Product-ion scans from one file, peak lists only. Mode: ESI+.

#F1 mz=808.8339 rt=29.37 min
159.073	17
175.118	58
187.072	15
256.090	30
274.186	21
313.113	25
331.206	27
354.069	29
388.230	19
424.146	19
442.155	61
445.249	121
446.250	28
499.174	22
512.132	26
540.131	48
574.292	125
575.295	20
596.195	16
614.205	16
645.330	159
646.332	46
666.811	23
667.310	18
712.180	34
750.839	18
751.339	15
758.412	55
759.419	23
759.842	220
760.346	150
760.844	57
761.267	44
799.827	57
800.325	37
808.832	999

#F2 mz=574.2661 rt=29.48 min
84.063	159
102.053	214
104.051	177
110.070	999
129.063	137
129.102	406
140.105	190
155.092	209
175.117	113
182.062	216
187.144	136
189.072	153
197.129	158
199.015	140
200.874	135
215.131	144
239.111	431
248.154	226
264.132	110
288.202	183
307.117	173
342.196	121
360.159	184
380.198	115
386.189	112
471.216	216
488.397	240
521.775	127
530.214	211
530.244	162
533.018	130
546.757	179
552.619	136
557.261	152
560.289	158
568.935	343

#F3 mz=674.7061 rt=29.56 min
84.080	56
110.071	98
129.103	224
156.089	73
157.106	37
187.108	50
216.135	57
223.149	69
261.081	85
341.181	70
380.220	85
398.237	124
431.682	41
458.700	91
499.064	154
561.735	37
578.954	60
596.406	49
609.298	113
609.819	49
616.349	127
616.680	122
623.833	52
641.205	40
646.283	58
646.375	109
656.298	130
656.841	37
657.312	106
658.606	63
658.976	72
662.349	49
665.032	99
668.685	158
674.704	999

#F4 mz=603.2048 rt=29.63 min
98.059	173
159.118	109
173.090	62
177.102	206
190.124	69
253.095	91
263.132	98
272.852	88
275.229	94
279.248	64
308.028	134
314.008	82
330.159	231
401.196	93
429.124	82
431.138	115
433.031	78
472.232	165
483.125	184
506.032	233
522.225	64
550.763	241
556.989	78
557.076	65
557.866	100
570.126	178
570.845	90
572.248	126
579.278	199
582.918	108
585.250	226
587.329	124
591.863	265
595.010	89
598.274	223
603.204	999

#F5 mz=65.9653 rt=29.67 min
40.018	713
65.965	999

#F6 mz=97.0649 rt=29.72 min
41.040	255
46.996	223
53.996	380
54.938	999
55.945	799
56.964	251
68.981	292
69.035	178
69.097	74
69.933	536
97.062	245

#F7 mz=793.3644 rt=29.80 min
159.088	37
208.146	59
255.161	97
274.166	78
281.223	90
296.155	37
328.104	38
391.139	41
417.164	36
497.686	59
498.693	165
499.195	133
518.174	95
518.255	46
522.212	85
526.145	87
567.254	33
583.246	43
607.290	35
608.281	32
611.253	97
679.302	40
680.277	91
681.267	33
683.214	108
735.875	84
765.254	44
765.372	76
773.553	49
775.347	92
776.296	35
788.037	47
789.822	33
790.106	114
790.379	105
793.357	999

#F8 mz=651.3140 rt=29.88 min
70.065	51
87.098	42
102.051	75
155.082	204
169.156	74
202.997	51
205.092	69
254.181	37
263.135	342
264.138	51
339.221	68
350.161	59
361.178	74
371.162	46
389.180	326
390.180	43
413.245	55
452.740	103
460.200	75
467.235	77
477.287	53
477.682	61
479.174	62
486.232	52
502.142	85
522.241	65
525.258	42
531.678	132
534.232	68
561.836	60
597.266	50
607.297	67
611.041	152
640.898	89
642.297	65
651.310	999

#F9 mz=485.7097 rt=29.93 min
126.950	154
129.101	135
134.873	201
144.097	317
145.061	302
170.041	260
189.122	257
195.086	157
199.109	251
200.027	169
225.099	159
226.155	195
287.127	139
309.123	324
309.166	226
315.125	183
331.020	201
332.158	130
347.685	127
365.066	999
366.051	126
383.150	184
389.662	207
436.729	210
444.108	173
445.013	165
448.246	393
457.242	165
464.271	195
468.200	229
470.697	421
471.207	345
471.695	141
475.295	200
476.694	258
485.716	183

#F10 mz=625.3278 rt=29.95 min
70.064	355
112.088	124
147.064	44
209.133	36
226.147	64
241.028	47
258.101	62
263.129	41
274.128	54
313.177	59
317.176	43
331.196	209
370.189	68
384.193	39
425.093	87
439.159	62
443.244	36
449.238	126
450.157	45
450.266	125
452.732	228
453.262	45
503.076	72
508.836	62
524.248	37
528.298	42
537.070	49
550.232	68
579.983	53
581.252	108
587.215	44
592.746	60
601.219	47
607.784	33
610.309	41
625.328	999

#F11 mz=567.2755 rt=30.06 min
70.067	40
86.098	61
110.072	199
165.074	65
166.060	365
167.066	47
188.069	44
223.151	42
224.154	50
234.123	304
235.126	62
251.149	999
252.152	682
253.153	38
316.129	35
324.144	46
325.146	52
352.142	38
353.148	52
391.731	35
435.178	62
436.179	86
437.228	211
438.231	526
439.232	80
450.214	39
453.185	71
454.186	108
481.182	91
482.185	356
483.184	34
489.320	39
534.749	47
539.274	156
540.282	39
567.274	933

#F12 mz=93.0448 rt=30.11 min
41.040	274
44.990	19
60.986	190
62.980	53
65.037	141
66.035	747
67.040	17
77.039	999
78.047	91
93.044	69

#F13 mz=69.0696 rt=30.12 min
41.038	245
42.033	999
54.033	699
55.933	205

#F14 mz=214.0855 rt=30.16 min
68.997	155
83.059	15
86.096	122
95.010	88
111.986	118
118.061	11
121.084	168
121.098	115
130.060	88
135.990	95
141.012	54
150.126	78
154.057	40
154.978	32
155.069	133
161.129	82
167.066	33
168.078	999
168.124	30
169.087	88
185.070	201
185.108	18
186.089	21
197.162	252
197.214	12
214.086	305

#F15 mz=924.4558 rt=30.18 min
110.070	105
224.057	116
251.146	185
296.154	61
437.204	76
488.316	31
525.257	43
566.262	94
611.239	105
618.199	45
621.776	240
628.827	57
633.290	94
637.262	123
639.793	211
643.284	36
706.338	140
725.342	110
793.358	84
811.375	76
812.370	96
845.124	114
876.341	41
878.443	55
878.949	175
885.884	81
888.451	39
896.406	79
896.450	139
897.452	60
906.272	53
906.443	807
907.057	39
907.444	258
909.461	84
924.451	999

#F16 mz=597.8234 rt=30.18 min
70.065	264
86.095	133
110.069	272
157.099	236
175.116	280
205.144	446
206.129	158
208.139	414
224.099	121
226.153	108
233.133	123
234.120	611
251.146	283
252.099	234
252.152	190
271.179	116
296.149	122
412.198	113
422.208	150
423.209	140
438.129	278
440.210	125
471.289	164
502.300	112
530.797	292
535.109	117
554.318	135
555.275	165
579.791	229
582.305	237
583.300	192
588.772	113
588.814	904
589.310	979
589.820	134
597.818	999

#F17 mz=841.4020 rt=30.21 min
167.081	250
184.150	122
203.103	188
362.661	187
501.200	205
510.219	121
598.786	160
605.761	208
606.332	291
606.821	418
614.228	115
617.324	595
617.820	491
618.316	195
618.828	157
626.301	211
628.312	714
628.800	233
629.801	174
633.290	163
633.789	116
634.291	143
636.284	318
636.789	195
639.292	136
640.261	138
644.280	901
644.780	999
645.296	243
645.779	183
653.752	129
655.260	243
655.774	250
656.275	267
715.781	181
828.373	119

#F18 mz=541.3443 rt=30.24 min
60.045	64
60.054	62
82.052	48
86.095	52
110.071	738
138.066	102
156.113	58
160.093	68
166.060	84
175.119	412
178.134	48
200.140	47
205.145	85
223.154	126
227.174	73
262.149	61
296.150	129
297.151	129
324.145	276
325.149	114
403.162	63
404.185	43
404.242	53
424.843	64
436.170	48
453.183	46
454.191	77
463.735	76
474.262	44
477.258	52
485.268	85
491.227	77
523.770	49
524.279	44
531.762	70
541.344	999

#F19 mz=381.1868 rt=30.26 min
43.018	216
60.046	122
95.083	150
110.068	137
111.070	104
124.937	104
138.102	270
155.097	128
173.092	303
179.065	271
192.098	273
196.145	172
211.051	90
223.108	559
225.067	178
247.092	189
250.023	179
250.152	561
252.048	375
253.157	223
255.063	116
267.118	269
274.803	81
277.074	244
291.048	365
298.099	268
298.272	324
324.145	241
334.991	108
349.094	82
349.192	144
358.177	130
364.172	491
370.160	204
379.169	171
381.184	999

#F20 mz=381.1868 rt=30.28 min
58.961	307
93.044	238
99.081	302
110.072	86
116.073	207
121.037	222
136.072	105
137.056	242
142.943	149
147.079	676
169.127	167
173.093	405
181.071	536
187.108	170
193.086	86
194.082	304
195.082	438
211.095	98
223.014	436
234.112	235
243.038	196
249.103	559
251.069	99
261.081	121
263.992	219
267.117	354
268.092	619
280.103	332
281.994	431
300.961	176
309.133	227
317.344	154
337.202	199
339.081	393
353.196	270
381.184	999

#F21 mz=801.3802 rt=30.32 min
104.108	46
159.092	91
202.984	31
227.124	55
234.114	36
251.146	41
271.173	53
330.129	69
360.182	50
437.230	76
606.331	999
606.831	515
607.334	159
607.828	115
617.321	47
617.821	44
620.288	22
626.288	30
628.308	81
628.807	69
633.790	31
642.775	63
643.287	28
644.275	54
646.396	22
649.747	54
662.200	38
671.196	23
672.711	22
728.191	29
757.208	41
758.766	27
775.428	27
791.295	31
791.833	23
798.206	63

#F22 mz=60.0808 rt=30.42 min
42.034	107
43.018	263
43.029	157
44.050	999
44.300	11
45.058	93
60.081	260

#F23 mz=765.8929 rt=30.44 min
72.081	12
101.116	12
110.072	12
166.061	40
167.062	27
223.150	24
234.122	32
235.131	16
251.150	151
252.152	29
301.117	74
302.108	19
319.124	25
320.121	12
371.167	11
437.231	13
438.227	14
549.785	45
550.289	17
550.787	10
606.331	999
606.620	11
606.831	885
607.334	319
607.469	14
607.522	11
607.835	45
636.276	15
646.385	17
653.311	10
721.705	18
744.984	18
745.406	16
749.380	12
753.360	13
760.051	12

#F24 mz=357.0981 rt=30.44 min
56.966	47
72.081	54
115.042	56
134.095	220
135.103	145
159.088	52
160.010	52
181.963	53
182.063	48
187.082	46
197.002	45
222.007	531
223.008	104
263.023	102
266.797	47
276.156	55
277.062	72
277.085	71
278.054	64
279.037	80
280.025	49
283.095	71
286.128	52
295.073	770
296.059	73
296.076	73
302.024	50
303.963	51
312.052	49
321.053	183
322.035	134
324.044	77
324.999	48
339.062	999
339.175	75
340.049	639

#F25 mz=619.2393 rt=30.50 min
86.095	31
110.072	30
161.093	11
166.061	17
178.133	30
193.997	19
219.087	10
234.125	20
236.113	17
240.086	15
242.101	12
249.154	20
251.150	61
252.148	27
255.110	197
257.130	17
283.105	59
301.117	999
302.119	92
321.884	11
420.218	10
553.262	12
553.777	27
591.810	12
593.309	20
601.316	15
601.810	21
606.824	12
609.813	50
610.319	165
610.828	91
611.322	15

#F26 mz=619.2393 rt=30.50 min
70.066	21
82.047	25
86.098	31
110.070	30
166.058	25
167.063	16
175.116	18
178.132	18
234.124	41
235.126	21
251.149	41
252.153	15
255.110	135
257.123	21
282.085	19
283.104	66
301.117	999
302.118	97
353.185	16
408.276	15
440.884	16
496.186	16
514.262	21
536.190	18
550.307	14
553.788	33
554.272	37
558.773	15
562.264	37
584.292	14
592.295	14
592.805	28
601.316	30
609.825	56
610.322	157
610.820	58

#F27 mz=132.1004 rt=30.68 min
42.035	44
44.050	11
45.034	16
46.988	165
51.940	34
55.933	75
56.942	49
61.929	26
62.934	45
62.982	155
67.935	999
71.954	26
76.031	21
86.097	65
88.014	145
90.902	133
90.976	136
97.931	12
99.961	10
102.954	28
103.052	17
117.063	30
130.064	14

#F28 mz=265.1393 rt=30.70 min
79.053	107
80.055	69
93.067	45
96.090	53
98.986	118
100.078	168
113.055	140
117.060	90
117.073	96
122.973	187
132.974	99
133.981	179
135.002	99
135.120	82
136.970	146
145.105	64
147.989	75
148.966	167
155.087	41
158.106	62
161.022	41
162.983	375
165.088	250
166.091	197
172.066	115
177.967	143
190.960	118
192.994	999
193.998	196
197.082	136
215.921	76
218.989	134
219.133	150
221.022	366
223.968	88
233.065	22

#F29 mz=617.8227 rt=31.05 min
43.017	41
101.071	40
120.079	26
136.074	37
166.058	64
207.159	22
223.152	31
251.149	37
253.190	46
274.096	40
296.160	23
299.050	25
299.183	51
330.166	24
424.265	28
437.213	23
441.227	41
463.924	43
470.304	26
501.257	46
513.279	34
521.676	40
542.732	41
560.773	21
561.279	38
562.274	62
563.284	37
578.286	54
579.762	50
583.049	33
588.255	50
603.309	52
608.083	31
608.325	22
608.806	32
617.822	999

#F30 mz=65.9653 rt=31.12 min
50.970	478
65.965	999

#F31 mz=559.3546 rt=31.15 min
44.049	38
86.098	90
102.056	93
121.064	62
134.965	38
137.094	34
147.074	59
167.081	110
175.118	119
185.039	82
199.142	51
202.120	73
212.066	41
222.082	52
257.152	37
261.138	64
290.138	46
300.109	42
329.215	42
337.142	67
341.104	70
342.090	39
347.221	57
383.024	52
383.180	34
384.140	53
384.259	47
385.191	56
421.228	43
425.364	53
428.256	39
443.242	92
450.176	48
487.798	37
549.613	60
559.350	999

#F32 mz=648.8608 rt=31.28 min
70.064	137
86.094	171
98.096	109
122.071	57
175.117	75
194.123	81
210.081	63
250.122	52
251.146	64
252.152	53
277.158	73
307.205	71
317.096	122
318.181	103
335.203	267
336.206	95
350.210	58
380.209	83
385.254	144
406.208	64
414.173	56
425.741	109
455.083	75
471.283	65
474.172	103
474.669	90
522.281	61
526.224	84
538.612	100
540.340	53
561.937	58
591.811	76
594.118	96
606.300	173
617.304	72
648.858	999

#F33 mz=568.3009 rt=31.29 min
84.077	119
86.097	999
131.080	345
136.075	635
137.076	241
159.071	217
187.140	382
189.066	204
221.085	124
241.081	171
250.081	186
262.109	165
303.092	159
342.148	163
355.119	366
367.664	142
406.191	125
418.838	123
434.206	239
441.211	96
464.750	119
468.086	167
468.305	165
486.114	225
488.751	242
489.207	98
510.249	124
511.014	389
516.771	330
517.305	150
531.935	241
542.283	99
550.271	115
550.484	192
555.775	106
559.296	146

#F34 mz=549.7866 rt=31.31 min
70.064	215
81.031	166
81.068	110
86.096	130
90.060	143
100.114	117
110.070	255
130.045	68
136.076	125
138.067	126
150.100	155
175.120	206
183.147	90
189.123	98
193.083	91
195.082	77
212.887	114
215.133	198
224.114	108
293.096	190
296.149	164
313.194	72
318.172	87
324.144	133
348.201	145
371.200	69
373.200	153
399.256	79
440.208	84
453.174	76
461.281	103
488.177	88
501.751	124
503.177	115
528.252	84
549.787	999

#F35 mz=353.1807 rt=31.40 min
55.054	16
72.080	17
84.080	128
87.055	20
90.091	27
94.943	20
110.071	16
115.088	17
128.068	19
137.078	23
139.054	21
154.058	22
164.087	16
179.032	16
181.081	18
190.081	17
197.096	17
205.093	21
205.113	17
207.111	24
210.035	104
212.048	27
214.075	16
221.107	91
227.056	19
245.059	21
253.077	999
278.988	18
279.095	78
286.110	19
293.132	17
306.110	24
308.115	21
310.082	19
335.182	18
353.177	45

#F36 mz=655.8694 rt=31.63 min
60.046	86
110.070	384
120.082	75
159.087	104
171.072	63
181.129	88
189.090	92
190.086	86
224.118	96
239.048	54
245.034	55
323.062	46
349.226	167
355.981	57
471.281	91
489.257	46
551.780	75
555.888	40
561.817	141
562.282	97
569.050	47
577.863	40
583.611	129
583.943	99
584.222	97
588.900	95
606.335	61
607.808	175
614.212	79
621.323	123
625.921	47
627.387	73
645.795	84
646.855	78
655.870	999

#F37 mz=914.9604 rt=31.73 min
77.039	39
217.072	45
433.739	999
434.240	409
434.736	106
569.333	42
642.290	40
770.422	39
777.035	44
800.381	67
809.723	106
810.067	43
828.675	39
828.737	56
830.068	48
830.735	64
866.467	546
867.472	344
868.480	61
873.753	45
874.081	76
874.429	112
883.087	86
883.415	65
887.303	54
888.154	49
906.754	75
907.107	245
907.415	157
907.721	41
907.778	104
908.086	47
911.828	48
912.263	60
914.956	976

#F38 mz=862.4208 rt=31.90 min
275.281	8
313.151	15
360.148	11
375.191	9
385.208	37
482.268	8
597.055	9
640.273	55
650.782	29
651.352	18
655.736	9
679.854	17
713.380	41
714.015	66
714.078	8
757.527	12
774.607	14
785.695	18
807.598	79
812.317	10
816.436	18
829.344	59
829.639	37
838.383	16
838.730	41
839.258	13
839.753	25
841.416	11
843.763	27
843.818	10
844.387	13
847.743	18
856.035	42
858.989	11
860.552	20
862.419	999

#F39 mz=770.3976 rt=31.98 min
70.028	21
86.098	30
180.075	37
193.100	20
333.198	14
345.166	18
349.226	52
382.171	13
464.173	40
497.349	42
596.037	20
598.810	52
600.252	26
627.184	22
633.977	23
637.005	52
644.768	21
647.352	32
655.367	999
655.868	823
656.003	15
656.367	159
656.629	14
679.062	38
701.296	32
708.973	54
713.635	20
718.616	17
733.605	27
735.876	16
736.371	24
748.250	31
752.366	23
766.249	18
767.868	31
770.390	13

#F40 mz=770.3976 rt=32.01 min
70.064	13
264.133	51
349.224	97
363.170	15
365.963	25
540.057	18
573.636	15
578.649	20
597.815	39
598.282	48
598.818	67
599.325	32
627.263	13
638.345	20
650.212	33
655.366	999
655.657	12
655.719	27
655.767	39
655.866	686
655.953	18
656.364	188
656.841	14
656.938	16
657.766	12
664.340	14
685.352	21
715.773	49
724.995	18
727.391	15
751.983	22
752.385	31
764.878	74
764.924	40
765.060	18

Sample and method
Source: Homo sapiens
Acquired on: 6545 Q-TOF LC/MS
Title: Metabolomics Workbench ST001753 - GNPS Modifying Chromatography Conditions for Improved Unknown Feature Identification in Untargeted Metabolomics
